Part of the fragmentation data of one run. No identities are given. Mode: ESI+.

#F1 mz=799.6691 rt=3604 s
# m/z,relative abundance
184.1343,100
782.9365,28
185.0898,15
659.8903,10

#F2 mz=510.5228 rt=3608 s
# m/z,relative abundance
492.5131,100
480.5139,9
254.2470,8
394.4399,8
239.2369,8
272.2956,6
254.2829,6
97.1016,5
211.2052,5
338.3805,5
114.0914,4
300.3252,4
100.0766,4
282.2791,4
140.1438,4
282.3152,4
376.4576,4
117.9053,4
95.0852,4
498.7428,3
476.9362,3
310.3124,3

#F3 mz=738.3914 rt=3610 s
# m/z,relative abundance
266.2838,100
267.2873,87
268.2907,9

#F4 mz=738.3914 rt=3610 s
# m/z,relative abundance
695.7999,100
720.9070,45
719.9423,38
663.7000,31
694.9045,27
681.8137,13
615.9176,11
583.7394,11
694.0459,11
682.7822,11
680.8118,11
564.6909,10
597.7474,9
679.6836,8
662.5857,8
606.8651,7

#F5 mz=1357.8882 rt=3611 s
# m/z,relative abundance
789.9169,100
788.9032,94
790.9447,41
569.0196,26
1155.2045,21
569.8193,17
760.9932,14
1339.4117,13
668.9845,12
1203.0771,12
780.7454,11
1340.5551,11
1326.5093,11
1148.7981,10
1065.9948,10
657.5282,8
1031.3242,8
727.6360,7
356.6762,7
746.8662,7
1073.9794,7
1035.5957,7

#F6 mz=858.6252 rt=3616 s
# m/z,relative abundance
673.8334,100
246.1560,61
196.2137,51
841.0626,26
801.0105,7
603.8156,7
840.0778,7
184.1364,5
799.1030,4

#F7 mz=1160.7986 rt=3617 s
# m/z,relative abundance
999.0153,100
1143.3025,96
1049.3085,57
656.7197,51
1000.2422,38
674.9481,33
573.6052,23
1047.9155,22
916.8999,21
1125.1583,21
584.4753,21
1103.2526,20
1029.3236,20
851.0758,19
341.9666,17
1122.6543,17
532.4751,17
580.7280,16
819.2220,15
1131.4991,15
521.5543,15
892.9055,14

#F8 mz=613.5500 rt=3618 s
# m/z,relative abundance
501.3480,100
557.4103,98
594.6169,67
296.3307,54
595.6206,39
524.5388,38
454.4610,33
510.5225,32
268.2996,32
496.5091,31
538.5551,29
468.4770,26
525.5426,22
324.3616,22
299.3183,22
482.4928,22
279.2675,20
539.5571,20
511.5251,19
455.4646,18
426.4299,16
497.5131,15

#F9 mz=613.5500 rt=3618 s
# m/z,relative abundance
557.5992,100
594.8404,88
595.8461,63
524.7617,16
538.7444,13
496.7169,13
510.7301,11
468.6645,10
482.6793,9
501.5361,9
511.7937,7
497.7149,7
525.6951,6
455.6552,6
552.7681,6
478.8566,6
539.8217,5
464.7513,5
469.7243,5
553.8462,5
492.7109,5
450.7173,4

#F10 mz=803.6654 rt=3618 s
# m/z,relative abundance
184.1685,100
785.8650,35
760.7852,19
662.7141,5
185.1707,4
759.8876,4

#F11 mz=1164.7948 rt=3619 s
# m/z,relative abundance
1147.2305,100
568.7329,31
1003.1747,31
1105.8092,31
596.8956,28
882.9559,25
729.3243,23
967.1130,22
737.6914,22
1147.8994,21
812.8875,21
1053.2109,19
823.2190,18
1108.0404,18
1133.3976,18
321.3984,17
1089.0927,16
1106.4288,16
679.1133,16
1137.2402,16
1013.2549,15
518.5862,15

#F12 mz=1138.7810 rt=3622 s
# m/z,relative abundance
1121.2981,100
653.0680,98
1027.2117,90
1112.5042,66
815.0566,59
437.7550,52
534.4344,46
1107.1693,46
800.9911,46
743.2520,44
675.0320,37
536.4463,36
513.0332,33
526.5999,30
870.8719,29
857.0317,29
880.8193,28
992.9584,28
1120.5995,27
952.4434,27
883.1130,25
1079.5435,23

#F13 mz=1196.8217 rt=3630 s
# m/z,relative abundance
1035.0710,100
1179.3944,85
1178.2386,52
608.5970,46
613.0011,44
613.9611,43
1163.4395,42
599.7510,41
537.9341,41
1121.1816,38
926.4504,34
717.9493,32
652.0256,32
710.8442,29
1135.6753,29
880.9559,27
594.4999,26
1141.1917,26
688.9448,24
1043.2043,22
1014.3098,21
584.6389,21

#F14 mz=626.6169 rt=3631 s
# m/z,relative abundance
570.6640,100
608.8939,100
568.8517,19
569.7408,17
454.6719,11
609.8611,9
482.7729,8
608.1246,7
514.5739,6
442.6544,6
426.6712,5
414.7071,4
590.8416,3

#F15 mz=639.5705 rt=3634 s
# m/z,relative abundance
621.8008,100
583.5925,66
305.3428,34
311.3607,30
620.8412,30
283.3461,26
527.5016,11
622.7888,10
323.4011,8
604.7787,7
603.8292,7
287.3480,5
576.8741,5
299.3427,4
565.7466,4
508.7159,4
507.5201,4
385.4696,3
537.8896,3

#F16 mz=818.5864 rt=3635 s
# m/z,relative abundance
633.8033,100
775.7062,10
632.9583,7
759.8184,6
801.0356,4
677.8564,4
184.1217,3

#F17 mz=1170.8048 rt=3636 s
# m/z,relative abundance
1153.3071,100
1009.1899,73
685.0565,67
847.1030,41
1135.5732,38
610.5219,35
837.1488,21
596.7315,21
1030.2324,21
1078.1399,20
1032.3003,16
1055.1067,16
1092.6075,16
1113.2372,15
468.5446,15
1095.1868,14
530.8523,12
801.6604,12
585.5454,12
1141.1681,12
1148.1112,12
690.6621,11

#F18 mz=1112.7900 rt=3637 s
# m/z,relative abundance
1095.0072,100
498.5311,50
1095.7156,49
525.5955,37
526.5677,35
509.4521,34
552.0048,26
920.2781,22
1001.1311,22
573.6315,20
500.4487,19
552.7548,19
1039.0813,19
785.0275,18
1048.8156,18
310.8687,18
577.6141,18
788.1772,18
528.5686,17
1079.4188,17
472.3304,17
310.0540,17

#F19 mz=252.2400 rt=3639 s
# m/z,relative abundance
180.2125,100
138.1273,21
195.2453,8
180.9371,8

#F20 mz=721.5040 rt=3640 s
# m/z,relative abundance
184.0731,100
185.0766,18
186.0775,6
371.0464,6
621.4001,4
565.3442,4

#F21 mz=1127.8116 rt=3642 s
# m/z,relative abundance
1110.4445,100
1109.6285,37
522.4736,37
523.6390,31
996.1788,30
498.5483,26
525.5817,25
524.5209,23
758.1498,22
541.5737,18
1005.1300,18
543.5558,17
407.7495,17
569.5467,17
803.0299,16
758.9731,16
568.6124,16
1096.3395,16
955.9869,15
567.4382,14
584.7913,14
1012.5852,14

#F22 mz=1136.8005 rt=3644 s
# m/z,relative abundance
974.9937,100
649.9082,100
651.0710,96
1024.9828,80
1039.3260,77
1074.1776,54
458.2751,53
814.3534,48
633.2617,46
435.1137,46
495.5250,45
1120.2476,32
747.3826,30
240.1796,29
291.7499,28
644.8167,28
858.8752,27
563.8575,26
813.0662,26
673.8674,24
809.7772,23
371.4309,21

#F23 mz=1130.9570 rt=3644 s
# m/z,relative abundance
626.7977,100
644.9053,96
968.9257,80
1019.2180,70
1113.1559,68
522.6904,57
806.9772,51
695.1480,23
821.8850,22
992.0317,21
400.3683,21
962.3677,20
990.3544,18
543.4630,17
506.6870,17
546.6406,17
1020.2091,17
716.9987,14
919.1975,14
577.9605,13
211.9409,13
766.0162,13

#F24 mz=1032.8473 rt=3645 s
# m/z,relative abundance
1015.0315,100
564.9183,36
565.7901,34
603.8053,25
430.4907,24
422.3249,16
693.8435,16
973.1488,15
977.1768,14
630.5654,13
569.8147,13
916.2032,13
905.2572,12
937.0399,12
970.3016,12
921.1603,12
945.1495,11
473.8453,10
975.1906,10
997.9275,10
472.5149,10
899.4342,9

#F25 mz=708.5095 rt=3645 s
# m/z,relative abundance
607.3904,100
551.3279,99
184.0731,75
663.4530,61
495.2646,50
185.0769,14
337.3091,5
186.0774,4
338.3141,4
476.5195,4
95.0854,4

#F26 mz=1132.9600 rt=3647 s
# m/z,relative abundance
970.7161,100
551.3149,19
971.7321,16
1022.2302,10
636.6821,9
446.4306,8
1059.6078,8
785.8428,8
1003.1461,8
218.1657,8
629.5941,7
387.3360,7
121.0277,7
326.9650,7
140.8339,7
642.3832,7

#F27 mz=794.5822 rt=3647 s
# m/z,relative abundance
184.0730,100
653.5468,96
164.0081,91
631.5654,72
120.9660,43
751.5199,20
146.9814,12
735.5290,7
670.6125,7
551.3157,6
632.6255,6
671.5645,5
193.8936,5
623.7587,4
677.3114,4
401.2967,4
779.9017,4
312.0542,4
400.9529,3
167.0684,3

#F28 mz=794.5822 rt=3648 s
# m/z,relative abundance
751.7133,100
653.7146,73
735.7507,32
776.9916,11
639.8164,10
184.1266,6
609.8279,6
735.0730,6
632.9174,5
654.3294,5
671.6912,5
776.2921,4
670.9935,4
614.8472,4
738.2592,3

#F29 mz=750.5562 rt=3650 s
# m/z,relative abundance
663.7476,100
732.9442,23
707.9059,21
694.8759,19
610.0126,15
384.6681,13
421.6703,13
733.9171,12
584.7318,11
650.1281,10
690.9564,9
674.9315,9
510.4799,8
704.0104,8
669.9520,7
718.0209,7
364.4082,6
694.0601,6
627.0210,6
394.4693,6
440.7220,5
544.6897,5

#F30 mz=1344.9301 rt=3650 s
# m/z,relative abundance
1032.1409,100
976.2467,89
1102.3348,79
760.8746,61
1054.2739,57
1310.7100,55
1327.3464,52
935.6542,43
825.1516,42
1153.4926,41
1067.7684,38
761.9343,35
997.6405,34
1284.5477,33
343.8423,32
1156.1973,32
876.0350,30
1232.4015,29
569.6064,28
1230.8356,28
621.5931,25
1027.0214,23

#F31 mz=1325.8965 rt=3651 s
# m/z,relative abundance
1308.4404,100
912.3447,40
697.6953,33
733.2173,33
323.0050,27
1178.4641,20
517.8295,20
1270.3501,20
1028.2173,19
740.7152,18
1238.4623,17
635.1753,17
738.7273,15
1250.3776,14
607.3628,11
723.9718,11
1323.3087,10
724.8522,10
439.0255,10
846.8369,9
306.8345,9
663.4788,8

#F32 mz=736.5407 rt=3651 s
# m/z,relative abundance
294.3149,100
184.0730,30
266.2837,21
185.0762,7

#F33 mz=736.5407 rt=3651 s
# m/z,relative abundance
663.6215,100
718.8875,62
184.1396,58
717.8948,20
185.0803,14
701.8816,13
719.8358,13
664.7775,12
675.8574,10
551.7815,9
679.7494,9
186.0600,8
677.9194,8
691.8793,7
680.7198,7
612.8599,7
678.9535,7
676.8542,6
701.0157,6
516.7203,6
607.8770,5
673.8995,5

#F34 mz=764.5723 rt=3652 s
# m/z,relative abundance
665.7480,100
664.7491,39
663.8213,34
579.8493,18
184.2012,11
746.9991,10
721.7866,10
745.9803,10
706.8761,9
667.9017,5
578.9235,4
748.0109,4
702.0544,4
690.7094,4
708.9264,3
577.8972,3

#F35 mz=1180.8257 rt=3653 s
# m/z,relative abundance
695.0107,100
1163.3223,52
1149.0703,36
1172.2538,29
1026.9799,27
568.7653,25
568.0709,22
1019.3195,15
983.3657,14
646.6307,12
1145.5237,12
1042.1404,12
619.6999,11
1107.3969,11
596.8193,10
696.9219,10
873.3999,10
1064.2693,10
338.7862,10
270.9657,9
908.2480,9
1015.6991,8

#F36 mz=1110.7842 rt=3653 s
# m/z,relative abundance
607.3512,100
1079.3021,100
728.7965,98
948.8893,85
1051.5874,79
500.5135,75
988.0393,75
999.3011,74
847.1768,74
771.1652,68
750.8440,61
587.8011,59
1093.3868,59
624.9808,56
825.9991,53
514.5622,50
721.1874,50
546.5474,49
482.4440,40
566.2803,36
549.4425,33
324.2259,33

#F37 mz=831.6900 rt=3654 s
# m/z,relative abundance
184.2054,100
814.0928,20
669.9736,15
646.9100,9
771.9990,4
774.1494,4
668.8890,4
185.1353,3

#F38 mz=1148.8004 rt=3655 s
# m/z,relative abundance
645.7795,100
1010.1545,99
440.6761,93
1036.4188,89
895.9727,76
1131.3336,72
588.5906,67
1037.2777,64
546.6325,48
536.6525,43
518.3032,40
795.6338,38
543.3795,36
489.6800,32
342.2462,31
621.7793,31
1067.4728,30
365.4530,26
660.7681,23
638.5667,21
880.3049,21
410.4961,21

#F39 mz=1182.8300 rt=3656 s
# m/z,relative abundance
1165.2477,100
1021.0333,45
696.9122,38
1174.8308,26
695.9607,25
582.5089,24
544.3759,19
625.5594,17
624.9484,16
627.7844,15
859.1357,13
569.7228,13
1123.4027,13
990.2943,11
678.7708,10
1166.4171,9
1071.3983,9
1083.2355,9
974.6805,9
1109.3220,9
753.1116,9
679.6923,8

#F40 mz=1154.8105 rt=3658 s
# m/z,relative abundance
669.9768,100
1138.1067,99
993.8792,94
551.6208,37
1119.5293,33
810.9575,30
659.5599,29
830.9874,27
651.9083,23
1139.3958,22
890.7225,20
1110.3601,17
670.6682,17
1120.5427,17
527.6482,16
552.5786,14
494.9680,14
407.8456,14
816.6959,13
297.3384,12
615.8575,12
499.4720,11

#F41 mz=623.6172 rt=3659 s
# m/z,relative abundance
605.6457,100
282.2805,63
604.6438,56
567.3237,48
300.2887,41
301.2923,37
300.3253,37
296.3313,34
264.2687,33
511.2591,31
283.2810,22
607.3819,22
265.2698,21
455.1972,20
97.1012,19
310.3093,19
353.3587,14
314.3057,13
272.2607,13
243.2993,13
256.8204,13
112.9140,13

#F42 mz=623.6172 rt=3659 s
# m/z,relative abundance
565.7957,100
605.9221,89
567.5614,60
604.9214,56
606.7697,19
566.8641,8
587.5867,6
511.5459,5
563.8463,4
563.0120,4

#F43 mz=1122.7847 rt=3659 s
# m/z,relative abundance
1011.1768,100
1105.2148,52
618.8278,44
961.0410,35
967.0603,30
617.8585,28
1091.2307,27
1035.9998,26
606.9662,25
283.2600,20
1032.2393,19
492.4542,19
636.9492,18
1106.5282,17
1005.3273,15
548.7335,15
1037.1559,14
391.4499,13
959.2731,13
1071.9935,13
1069.0873,12
635.8645,11

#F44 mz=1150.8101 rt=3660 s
# m/z,relative abundance
1133.1978,100
1039.2111,86
522.6219,63
1073.3793,55
910.9404,54
1133.8795,44
925.2703,36
548.7588,36
773.8984,35
589.5962,34
490.5263,31
1038.3351,31
1122.8151,30
544.1087,30
690.8097,30
458.4342,29
1115.4983,29
562.5109,29
1063.3475,29
568.5850,29
500.5655,29
645.9622,28

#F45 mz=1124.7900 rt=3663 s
# m/z,relative abundance
522.5462,100
1107.2241,57
1093.3717,31
1060.8663,24
564.4304,21
1025.3120,15
385.4629,15
558.8016,14
966.1267,13
996.2432,12
635.7037,12
1108.3510,11
1021.3727,11
962.9691,11
971.1428,10
1076.2715,10
1012.7230,10
1089.0708,10
911.0515,10
520.5388,9
939.2186,9
289.0988,9

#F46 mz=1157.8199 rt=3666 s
# m/z,relative abundance
1077.6791,100
789.0338,91
996.2833,68
889.9152,67
997.0808,64
583.7631,56
1105.6008,50
1126.2203,48
613.9673,44
597.5251,39
788.0288,37
538.8568,37
571.6005,33
584.6837,30
645.7640,28
670.8677,27
643.9418,27
581.6219,26
1140.3879,26
311.2816,25
307.9467,25
523.7919,25

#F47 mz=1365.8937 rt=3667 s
# m/z,relative abundance
772.9346,100
1348.4885,76
1046.4695,55
804.7563,51
983.0938,41
837.4052,41
831.7878,40
725.2033,35
949.0366,35
945.2256,30
1219.3746,30
611.2197,29
1254.3873,29
654.7122,28
705.6398,28
1316.7115,28
676.7976,28
692.0992,27
1163.1677,25
992.1558,25
1304.2128,24
602.5840,24

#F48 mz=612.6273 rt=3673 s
# m/z,relative abundance
594.8324,100
496.7038,11
566.7667,10
482.7019,9
510.7250,8
552.7801,8
538.7520,7
524.8157,6
578.8825,6
468.7047,5
450.7441,5
380.6522,4
576.7930,4
436.6578,4
464.7444,4

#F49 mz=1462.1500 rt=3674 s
# m/z,relative abundance
731.8298,100
730.8018,78
732.7996,60
983.1521,26
982.1823,25
590.8706,21
589.8336,14
591.8101,12
713.8951,8
981.2737,8
954.2180,6
955.2209,6
953.3694,6
714.6997,5
394.3949,5
1321.6451,4

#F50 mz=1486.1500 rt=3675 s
# m/z,relative abundance
756.8615,100
730.8114,62
390.4473,29
1007.0947,21
615.8218,17
979.1776,16
755.9103,13
589.9061,11
755.1588,11
731.8140,8
729.8577,6
712.8535,6
364.4209,5
732.7184,4
738.9431,3
1005.8696,3

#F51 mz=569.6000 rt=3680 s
# m/z,relative abundance
550.8524,100
551.8230,53

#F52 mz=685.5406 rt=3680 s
# m/z,relative abundance
667.8884,100
568.8022,73
666.8315,66
430.2444,31
627.7748,26
622.9377,23
629.6773,22
628.7103,21
429.1501,21
648.8767,21
649.9742,17
498.7030,16
567.8547,15
553.7999,12
554.8557,10
552.7230,10
356.2624,10
650.9280,7
668.9291,6
594.8285,6
355.2661,6
625.8455,6

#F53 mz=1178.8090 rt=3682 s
# m/z,relative abundance
1017.1140,100
1016.1481,59
1067.2131,33
566.7594,29
1161.2367,27
1132.3591,16
693.1635,16
594.5901,15
776.9995,14
465.6884,14
1147.3038,14
604.7714,13
1155.4790,13
919.0055,12
443.3723,11
466.4724,11
878.1183,11
798.7937,11
542.4391,10
912.2135,9
998.0839,9
849.8716,8

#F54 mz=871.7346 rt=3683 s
# m/z,relative abundance
686.8998,100
853.9052,17
685.7966,9
759.0765,7
620.6375,5
759.9423,4
813.9158,4

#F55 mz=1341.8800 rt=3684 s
# m/z,relative abundance
774.9777,100
774.0114,66
772.9912,54
1324.4895,36
748.8975,28
1092.8514,22
746.0669,22
765.7810,18
747.9857,16
972.1492,15
810.0822,14
1299.6068,14
640.0821,14
890.4541,14
589.6711,13
779.7916,12
1268.4214,12
1323.5149,11
775.9999,11
1309.4800,11
1237.1277,11
1117.1420,10

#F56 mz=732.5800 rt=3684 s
# m/z,relative abundance
184.0730,100
340.2925,91
339.2891,56
341.2953,48
393.2957,11
368.3238,9
392.2918,8
394.2976,7
295.3183,6
294.3146,6
369.3253,5
109.1013,5
367.3205,4
95.0855,4
296.3216,4
121.1012,3

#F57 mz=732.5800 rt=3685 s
# m/z,relative abundance
393.4373,100
392.4391,83
394.4240,34
340.4153,24
713.8071,22
591.7438,22
714.8042,21
339.4143,15
365.4170,10
364.4023,10
341.3909,8
184.1424,4
366.3657,4

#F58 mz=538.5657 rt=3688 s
# m/z,relative abundance
239.2367,100
267.2679,91
520.5444,23
508.5436,12
183.1740,9
97.1010,5
323.3303,5
300.3259,4
299.0616,4
301.0591,4
95.0853,4
109.1012,4

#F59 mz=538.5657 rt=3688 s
# m/z,relative abundance
520.8790,100
503.6782,31
521.7363,17
508.7197,11
505.3189,7
519.7070,6
485.6628,4
268.2444,4
281.1749,3
502.8607,3

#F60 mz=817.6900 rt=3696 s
# m/z,relative abundance
184.1236,100
632.7986,57
799.9283,40
185.0434,18
186.1311,12
631.9777,5
187.1648,4
799.0081,3

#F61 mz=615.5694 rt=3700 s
# m/z,relative abundance
597.8412,100
596.8578,76
470.7657,8
557.7966,8
442.6895,8
559.6678,8
469.7414,7
579.8219,6
353.7077,6
441.6875,6
580.9087,5
541.8023,4
400.6877,4
598.8407,4
265.3334,4
484.8397,3
585.8775,3
568.8381,3
440.7011,3
483.8629,3
531.7772,3

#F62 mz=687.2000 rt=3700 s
# m/z,relative abundance
361.0258,100
360.0288,78
359.0285,69
362.0261,60
357.0676,51
149.0448,45
225.0430,42
343.0157,40
221.0840,40
356.0703,40
358.0680,38
355.0697,36
342.0181,36
432.0867,34
431.0866,29
239.0949,27
430.0885,27
341.0172,25
344.0159,23
222.0843,22
227.0391,20
226.0428,20

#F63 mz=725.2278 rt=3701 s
# m/z,relative abundance
669.7548,100
706.9451,98
707.8411,84
681.8217,42
668.7725,36
666.8385,25
682.8336,18
708.8589,18
603.8234,17
661.8739,14
689.9749,11
613.6427,10
679.9982,9
609.0034,9
679.0902,9
651.9015,9
680.9427,8
648.9279,8
628.1454,8
670.7609,8
678.0502,8
482.7136,8

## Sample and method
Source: Homo sapiens
MS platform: LTQ Orbitrap Velos
Treatment: mock infection
Method: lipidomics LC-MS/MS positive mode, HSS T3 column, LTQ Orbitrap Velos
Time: 12 h
Material: primary human airway epithelial cells
Study: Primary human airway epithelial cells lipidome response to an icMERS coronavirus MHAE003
